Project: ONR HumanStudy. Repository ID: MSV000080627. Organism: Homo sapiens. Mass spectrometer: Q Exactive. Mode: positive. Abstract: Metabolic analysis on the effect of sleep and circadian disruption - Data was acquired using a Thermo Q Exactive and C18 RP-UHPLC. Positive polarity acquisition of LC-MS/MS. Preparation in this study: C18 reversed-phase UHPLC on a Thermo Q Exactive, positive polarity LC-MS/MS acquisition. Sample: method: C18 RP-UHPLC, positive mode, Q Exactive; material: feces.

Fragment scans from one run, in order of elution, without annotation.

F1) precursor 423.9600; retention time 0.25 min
dominant	365.105
major	80.948, 82.946, 112.896, 203.054, 245.055, 305.078, 366.112
minor	84.081, 85.029, 97.029, 114.894, 143.021, 167.072, 173.031, 177.056, 180.906, 185.031, 188.043, 209.084, 227.043, 227.095, 244.083, 275.030, 305.010, 313.064, 363.096, 406.179

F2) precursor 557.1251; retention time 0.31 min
dominant	365.105
major	366.108
minor	130.050, 136.076, 143.021, 165.054, 169.035, 182.082, 187.045, 215.016, 227.040, 245.050, 246.053, 275.024, 437.079
trace	155.020, 185.032, 203.056, 211.048, 217.085, 231.038, 271.069, 305.076, 365.041, 367.117, 377.061, 395.073, 557.131

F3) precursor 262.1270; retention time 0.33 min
dominant	84.044, 86.096, 132.102, 244.117
major	84.081, 85.028, 101.060, 102.055, 118.086, 130.050, 130.086, 144.066, 200.128, 226.107, 245.121, 246.133
minor	70.065, 86.060, 87.044, 98.060, 98.984, 116.071, 186.112, 198.115, 216.123, 216.993, 218.138, 228.126

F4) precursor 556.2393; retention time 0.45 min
dominant	120.081, 166.086
minor	121.084, 167.090, 211.096
trace	131.049, 149.023, 149.060, 167.070, 181.086

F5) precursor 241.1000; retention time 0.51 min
dominant	72.937, 87.044, 90.948, 95.049, 125.961, 145.966, 148.076, 149.961, 161.961, 163.977, 191.974
major	55.055, 70.066, 83.049, 84.081, 99.045, 101.060, 111.045, 132.960, 137.061, 138.907, 142.052, 150.971, 165.993, 181.052, 194.944, 219.968, 224.095

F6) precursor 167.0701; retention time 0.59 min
dominant	84.960, 167.070
major	102.970, 120.081
minor	79.054, 93.070, 105.963, 109.065, 116.966, 120.981, 121.065, 121.084, 123.044, 125.060, 126.972, 139.982, 140.070, 143.997, 149.060, 151.039
trace	81.070, 95.049, 107.049, 107.085, 123.080, 125.986, 140.951, 141.055

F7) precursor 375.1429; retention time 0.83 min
dominant	215.037
major	125.096, 137.060, 143.108, 233.047, 321.115, 339.125
minor	85.029, 107.086, 144.996, 158.974, 197.028, 203.073, 213.077, 216.042, 217.085, 296.227, 340.132
trace	84.081, 86.097, 153.093

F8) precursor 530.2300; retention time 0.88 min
dominant	137.060, 167.070
major	191.073
minor	97.029, 138.065, 161.061, 168.075, 303.127, 315.126
trace	107.138, 108.079, 192.077, 192.156, 231.925, 258.010, 304.128, 333.136, 448.481, 459.170, 468.793

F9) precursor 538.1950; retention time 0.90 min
dominant	303.085
major	151.041, 304.089
minor	123.045, 139.041, 165.057, 197.082, 303.053
trace	77.914, 127.040, 137.061, 152.044, 181.052, 193.051, 217.088, 285.080, 305.094, 486.848, 493.205

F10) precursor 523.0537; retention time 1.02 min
dominant	303.085
major	123.044, 151.039
minor	139.039, 181.049, 193.050, 252.979, 264.978, 304.089, 325.000, 345.005, 363.017
trace	147.044, 163.041, 165.055, 194.974, 204.982, 210.969, 212.985, 217.088, 228.981, 266.995, 285.076, 317.016, 326.004, 326.995, 346.008

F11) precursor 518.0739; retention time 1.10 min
dominant	343.997, 345.004
major	204.983, 210.973, 252.984, 264.984, 265.985, 266.998, 325.000, 346.007, 363.017
minor	123.046, 139.041, 186.972, 194.977, 212.988, 222.971, 228.983, 240.982, 278.998, 315.000, 316.005, 317.015, 326.008, 344.965, 358.991, 362.015, 476.048

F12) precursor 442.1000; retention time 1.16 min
dominant	139.039
major	123.044, 173.021, 291.086
minor	73.029, 140.044, 147.046, 165.057, 189.008, 206.057, 227.025, 267.020, 310.063, 347.047
trace	85.029, 107.869, 127.040, 128.987, 145.051, 146.998, 151.040, 156.960, 161.023, 292.092, 338.057, 347.003
